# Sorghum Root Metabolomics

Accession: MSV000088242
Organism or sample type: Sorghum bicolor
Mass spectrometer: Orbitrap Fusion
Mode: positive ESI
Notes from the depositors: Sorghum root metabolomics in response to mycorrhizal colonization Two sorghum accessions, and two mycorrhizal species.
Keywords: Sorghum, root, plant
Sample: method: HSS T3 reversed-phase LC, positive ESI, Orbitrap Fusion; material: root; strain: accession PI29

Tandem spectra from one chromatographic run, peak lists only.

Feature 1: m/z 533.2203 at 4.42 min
Product m/z,relative abundance
149.8696,5
438.8219,5
473.1994,14
492.9707,6
533.2206,100

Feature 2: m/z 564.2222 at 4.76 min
Product m/z,relative abundance
115.0858,4
116.0703,4
133.0967,6
160.0062,6
198.0219,100
244.1010,5
252.0692,14
270.0798,55
384.1606,8
402.1702,6

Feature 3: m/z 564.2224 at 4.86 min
Product m/z,relative abundance
116.0699,4
133.0971,4
160.0061,7
198.0001,3
198.0217,100
252.0687,12
270.0795,57
384.1598,7
402.1687,7

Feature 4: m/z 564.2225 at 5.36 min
Product m/z,relative abundance
115.0858,4
133.0967,7
198.0219,100
252.0695,13
270.0800,57
270.1100,4
329.0320,5
384.1604,7
402.1696,4
427.1083,5

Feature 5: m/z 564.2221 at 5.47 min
Product m/z,relative abundance
115.0863,4
116.0702,3
133.0968,5
160.0057,6
198.0216,100
252.0683,9
270.0792,47
384.1590,4
402.1686,8

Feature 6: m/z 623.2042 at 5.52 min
Product m/z,relative abundance
146.0599,10
159.0909,4
188.0705,99
205.0976,9
299.0547,6
299.0914,100

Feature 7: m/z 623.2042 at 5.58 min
Product m/z,relative abundance
146.0599,10
188.0706,100
205.0972,8
299.0915,47

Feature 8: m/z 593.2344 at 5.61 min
Product m/z,relative abundance
146.0597,10
155.0698,10
188.0705,100
205.0972,8
209.0807,3
227.0916,16
269.0812,10

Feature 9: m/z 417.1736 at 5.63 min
Product m/z,relative abundance
191.1038,13
203.0518,5
237.0824,4
237.1095,100
255.0650,21
255.1203,10
285.0757,6
399.1636,22
417.1703,4

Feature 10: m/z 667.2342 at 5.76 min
Product m/z,relative abundance
120.9277,4
128.9333,4
146.0592,13
188.0702,100
194.2355,4
205.0967,8
425.7665,4

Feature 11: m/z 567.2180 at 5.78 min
Product m/z,relative abundance
146.0597,11
188.0705,100
205.0973,11

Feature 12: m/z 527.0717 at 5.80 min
Product m/z,relative abundance
123.0432,12
188.0706,16
215.9712,7
271.9959,7
275.9923,100
276.9997,10
290.0080,7
311.9926,6
349.0233,9
378.0256,22

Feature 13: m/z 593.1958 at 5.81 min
Product m/z,relative abundance
146.0597,12
155.0698,4
188.0704,100
205.0970,8
227.0910,7
269.0809,17

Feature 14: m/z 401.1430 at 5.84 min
Product m/z,relative abundance
147.0442,10
148.0476,10
160.0068,26
180.0105,4
198.0226,100
270.0807,4
316.0912,4

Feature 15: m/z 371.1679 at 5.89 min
Product m/z,relative abundance
92.5352,4
102.3323,5
173.4999,16
173.5188,14
225.0730,5
327.1823,6
371.1675,100

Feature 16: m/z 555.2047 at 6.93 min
Product m/z,relative abundance
94.0119,6
187.1520,5
216.0877,65
240.0886,6
289.0896,6
300.1088,100
337.2698,6
343.1124,9
393.1512,15

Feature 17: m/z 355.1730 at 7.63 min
Product m/z,relative abundance
105.0333,9
137.0598,5
143.9270,5
239.0895,6
355.1729,100

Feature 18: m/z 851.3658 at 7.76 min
Product m/z,relative abundance
173.1324,4
191.1434,6
203.0525,100
203.0742,5
393.1895,37
393.2429,3
437.1798,49

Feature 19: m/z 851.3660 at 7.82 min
Product m/z,relative abundance
173.1326,6
191.1427,5
203.0524,100
393.1895,34
437.1793,45

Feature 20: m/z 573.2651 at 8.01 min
Product m/z,relative abundance
268.3091,4
290.1743,6
307.2017,11
308.1875,7
325.2123,100
348.0182,4
529.2776,11
554.0466,5

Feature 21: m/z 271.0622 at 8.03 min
Product m/z,relative abundance
84.0816,4
167.0153,13
182.0392,44
225.0543,8
248.7808,4
249.9205,4
253.0481,5
269.0703,4
271.0600,100

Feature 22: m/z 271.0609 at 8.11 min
Product m/z,relative abundance
108.0067,3
121.0283,7
145.0645,4
181.0314,19
271.0602,100

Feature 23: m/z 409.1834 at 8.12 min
Product m/z,relative abundance
95.6235,4
135.2558,6
149.7926,5
173.4993,17
173.5185,20
270.6321,4
368.1485,6
409.1833,100

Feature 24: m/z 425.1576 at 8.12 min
Product m/z,relative abundance
118.0646,3
132.0439,9
132.0804,13
160.0756,100
178.0867,6

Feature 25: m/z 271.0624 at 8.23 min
Product m/z,relative abundance
89.0051,4
121.0282,33
128.0701,4
131.0490,6
139.0206,4
145.0645,14
149.0596,23
179.0524,5
181.0316,100
271.0601,91

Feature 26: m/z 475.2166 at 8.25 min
Product m/z,relative abundance
88.8676,6
141.0183,8
145.1421,6
155.0699,7
189.1267,19
207.1380,22
227.0902,6
329.1561,16
441.7888,7
475.2153,100

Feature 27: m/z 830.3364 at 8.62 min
Product m/z,relative abundance
247.9975,57
250.0652,50
268.0754,100
298.0862,39
310.0862,36
322.0859,90
340.0965,44
346.0864,70
376.0970,40
394.1085,34

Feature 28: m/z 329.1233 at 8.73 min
Product m/z,relative abundance
91.0711,5
92.9001,5
110.1509,5
167.0695,6
179.0162,11
190.0076,7
195.0882,7
223.0420,100
269.0805,5
306.7548,5

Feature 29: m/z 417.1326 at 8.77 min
Product m/z,relative abundance
160.0062,44
167.0703,7
180.0113,5
182.0272,4
198.0219,100
214.0532,5
252.0688,6
255.0651,10
270.0793,3

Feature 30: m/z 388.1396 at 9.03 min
Product m/z,relative abundance
107.0490,5
131.0493,5
149.0600,6
149.0957,100
151.0388,19
153.0550,7
177.0536,4
178.0622,21
185.1322,4
193.0497,7

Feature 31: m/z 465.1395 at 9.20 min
Product m/z,relative abundance
86.0958,6
121.0278,45
137.0228,96
175.0753,5
177.0537,6
189.0902,7
217.0313,8
285.0753,7
303.0496,100
315.0806,6

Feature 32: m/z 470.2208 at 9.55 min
Product m/z,relative abundance
122.0267,4
239.1792,28
241.1953,11
257.1897,6
271.1512,9
285.1848,100
317.1567,12
360.1991,12
388.1967,6
406.2037,5

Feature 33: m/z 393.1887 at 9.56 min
Product m/z,relative abundance
82.0419,4
133.1503,6
201.8159,5
266.8019,5
292.1500,5
344.3469,5
393.1882,100

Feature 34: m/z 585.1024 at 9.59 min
Product m/z,relative abundance
423.1512,6
453.0605,20
455.0758,7
465.0615,10
481.0948,8
509.0891,12
523.1027,30
541.1130,100
567.0950,43
585.1038,65

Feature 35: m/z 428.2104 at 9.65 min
Product m/z,relative abundance
147.0795,5
187.1115,6
191.1061,40
203.1427,8
205.1219,15
219.1375,13
231.1375,23
233.1169,4
249.1483,15
271.1689,100

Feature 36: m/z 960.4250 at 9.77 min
Product m/z,relative abundance
122.0263,15
153.0538,4
212.0367,4
297.0960,5
307.2053,12
315.1073,5
325.2157,24
443.2577,5
461.2681,7
479.2788,100

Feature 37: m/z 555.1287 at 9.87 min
Product m/z,relative abundance
271.0600,20
285.0754,78
404.0886,6
415.0811,45
429.0962,6
430.1042,100
555.1276,24

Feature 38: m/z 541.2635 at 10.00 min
Product m/z,relative abundance
107.0490,5
149.0962,5
153.0541,13
171.0648,5
171.1173,5
284.2118,5
291.1958,8
331.1001,12
493.7080,5
541.2625,100

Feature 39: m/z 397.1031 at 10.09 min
Product m/z,relative abundance
161.0474,3
178.0499,100
206.0449,77
235.1329,5
319.0715,8
337.0822,89

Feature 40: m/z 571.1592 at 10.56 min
Product m/z,relative abundance
269.0806,53
285.0754,27
295.0963,100
311.0915,22
399.0863,23
414.1100,43
419.1122,5
431.1122,10
509.2780,4
553.1469,5

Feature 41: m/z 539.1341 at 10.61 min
Product m/z,relative abundance
90.1007,6
124.0607,5
217.1952,7
235.2044,8
255.0648,10
285.0756,24
396.0107,6
399.0880,7
400.0954,11
539.1337,100

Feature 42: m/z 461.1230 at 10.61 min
Product m/z,relative abundance
199.1115,4
270.0532,7
271.0602,25
284.0667,5
299.0912,100
428.0880,8
429.0960,4
431.0757,16
446.1006,13
461.1229,16

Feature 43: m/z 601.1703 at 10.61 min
Product m/z,relative abundance
137.0227,16
285.0753,30
299.0913,57
311.0914,15
325.1069,100
419.0763,15
429.0966,27
444.1202,29
461.1238,14
583.1265,20

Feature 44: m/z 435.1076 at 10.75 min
Product m/z,relative abundance
137.0229,100
179.0710,5
285.0801,6
311.0925,8
435.1105,20

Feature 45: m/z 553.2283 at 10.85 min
Product m/z,relative abundance
269.0803,51
285.0755,35
303.1597,23
361.0692,100
399.0857,33
413.0649,38
414.1086,59
427.0803,22
455.0762,24
535.1000,31

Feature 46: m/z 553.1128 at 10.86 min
Product m/z,relative abundance
127.0389,4
269.0807,55
285.0752,37
318.3091,6
361.0700,20
399.0862,49
414.1100,83
553.1148,100

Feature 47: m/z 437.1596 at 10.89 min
Product m/z,relative abundance
131.0845,3
136.0146,2
201.1645,3
239.9857,3
285.0753,32
378.0719,3
402.3248,3
437.1598,100

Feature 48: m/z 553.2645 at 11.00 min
Product m/z,relative abundance
127.0392,8
145.1016,9
225.1648,11
243.1749,10
269.0808,24
285.0747,9
299.0911,9
335.0856,7
414.1100,22
553.2626,100

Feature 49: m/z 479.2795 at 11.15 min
Product m/z,relative abundance
97.9361,6
174.0787,6
183.1170,8
243.2107,9
260.9346,6
290.7369,6
307.2047,9
317.0653,100
396.1971,7

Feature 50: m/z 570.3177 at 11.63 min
Product m/z,relative abundance
137.0228,55
405.0967,32
406.1000,100
419.0717,23
433.0914,22
434.0951,86
480.1152,27
496.1107,36
524.1057,77
537.0771,45

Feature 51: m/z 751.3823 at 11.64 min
Product m/z,relative abundance
109.0641,11
119.9739,5
122.0264,23
130.0488,6
175.8197,6
234.0427,9
251.0694,22
311.2371,100
465.3013,8
466.7349,6

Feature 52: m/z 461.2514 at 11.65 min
Product m/z,relative abundance
137.9828,3
165.1658,3
171.1164,3
192.9238,3
299.0911,37
461.2506,100

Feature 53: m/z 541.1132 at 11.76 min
Product m/z,relative abundance
90.9763,4
217.1216,8
255.0655,11
269.0806,18
281.0808,29
383.0932,8
384.1006,11
403.0810,100
415.0802,8
541.1135,92

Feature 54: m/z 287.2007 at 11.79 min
Product m/z,relative abundance
190.1589,100
216.1748,4
218.1906,9

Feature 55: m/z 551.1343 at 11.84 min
Product m/z,relative abundance
158.9556,4
161.0142,3
187.1498,4
191.1789,5
303.1588,5
342.4019,3
411.0867,16
412.0929,17
536.1099,4
551.1337,100

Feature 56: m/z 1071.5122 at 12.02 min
Product m/z,relative abundance
271.0421,3
299.1981,13
443.2414,5
461.2509,14
503.2616,100
547.2515,67

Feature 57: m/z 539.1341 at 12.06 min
Product m/z,relative abundance
255.0648,41
285.0385,5
285.0755,95
361.0699,3
387.0881,4
388.0906,3
399.0862,100
400.0941,93
466.4837,3
539.1274,46

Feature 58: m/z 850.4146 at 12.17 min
Product m/z,relative abundance
109.0642,9
162.0214,21
179.0480,32
233.0587,24
293.2266,6
309.2210,7
311.2370,100
339.2686,6
465.3009,7
775.3865,5

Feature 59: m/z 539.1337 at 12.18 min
Product m/z,relative abundance
269.0478,4
269.0808,100
271.0599,20
399.0862,84
400.0942,83
539.1304,40

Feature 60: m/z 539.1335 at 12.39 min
Product m/z,relative abundance
146.0238,3
255.0649,45
285.0757,92
306.2805,3
387.0864,5
388.0907,3
399.0864,100
400.0939,80
539.1312,44

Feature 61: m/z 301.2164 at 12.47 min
Product m/z,relative abundance
204.1746,100
230.1905,4
232.2059,12

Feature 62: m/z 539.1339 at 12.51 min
Product m/z,relative abundance
269.0806,100
271.0601,19
285.0765,3
399.0863,91
400.0942,83
400.1553,4
539.1334,40

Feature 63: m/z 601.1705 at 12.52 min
Product m/z,relative abundance
151.0386,100
285.0756,90
311.0922,30
323.9910,6
449.1237,9
461.1217,9

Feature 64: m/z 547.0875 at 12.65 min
Product m/z,relative abundance
147.0436,9
257.0442,26
263.0549,100
547.0876,82

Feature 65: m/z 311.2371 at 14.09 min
Product m/z,relative abundance
153.0539,12
173.0580,6
173.1328,8
209.1171,100
237.1123,10

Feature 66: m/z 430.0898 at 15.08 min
Product m/z,relative abundance
85.0766,6
121.1010,7
167.0551,6
174.1551,6
202.8878,6
283.7719,6
292.7061,6
311.2945,100
331.1063,7
360.0291,8

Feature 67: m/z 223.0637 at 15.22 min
Product m/z,relative abundance
112.5182,15
138.1452,19
173.5141,100
199.7165,17
207.0333,15

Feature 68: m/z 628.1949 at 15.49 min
Product m/z,relative abundance
91.0570,27
167.0547,15
223.0635,52
225.0424,32
268.9786,12
285.0096,100
299.0614,85
303.0211,13
355.0701,100
359.0286,61

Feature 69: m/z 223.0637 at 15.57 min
Product m/z,relative abundance
84.3863,7
98.3598,7
123.3712,6
173.4949,22
173.5138,100

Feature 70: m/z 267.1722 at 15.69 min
Product m/z,relative abundance
92.2554,3
98.9837,100
173.4965,12
173.5151,38

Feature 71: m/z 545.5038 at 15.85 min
Product m/z,relative abundance
123.1162,38
301.1780,5
335.7123,4
406.3672,26
472.4148,100
545.5044,28

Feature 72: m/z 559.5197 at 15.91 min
Product m/z,relative abundance
91.0400,4
123.1163,31
226.8771,4
293.1042,4
329.2066,4
335.9929,5
420.3847,29
483.8366,4
486.4304,100
559.5193,28

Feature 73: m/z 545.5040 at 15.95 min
Product m/z,relative abundance
123.1164,36
301.1798,6
406.3669,27
472.4154,100
512.1220,5
526.2553,5
545.5027,30

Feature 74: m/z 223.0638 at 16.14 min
Product m/z,relative abundance
95.6758,8
121.2766,8
173.5031,100
173.5217,25
209.0120,14

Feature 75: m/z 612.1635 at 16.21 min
Product m/z,relative abundance
91.0569,6
223.0634,17
225.0424,19
280.0373,4
281.0514,11
283.0253,5
285.0110,9
299.0615,100
355.0708,27
380.8460,4

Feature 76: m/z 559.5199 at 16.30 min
Product m/z,relative abundance
123.1162,34
418.3725,4
420.3834,27
427.0120,4
486.4305,100
559.5213,27

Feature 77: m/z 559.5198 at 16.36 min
Product m/z,relative abundance
101.9753,4
123.1164,29
232.8325,4
338.9935,5
420.3830,29
486.4307,100
537.4717,5
559.5206,26

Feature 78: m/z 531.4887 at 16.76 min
Product m/z,relative abundance
123.1164,41
391.1265,4
392.3518,22
400.7157,4
401.6805,4
430.4022,4
458.3994,100
531.4875,38

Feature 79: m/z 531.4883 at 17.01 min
Product m/z,relative abundance
123.1163,33
392.3522,31
458.3319,8
458.3993,100
531.4883,39

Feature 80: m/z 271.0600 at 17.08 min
Product m/z,relative abundance
148.0869,4
173.4987,12
173.5178,16
271.0600,100

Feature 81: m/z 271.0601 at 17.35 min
Product m/z,relative abundance
82.9751,5
195.9331,5
271.0600,100
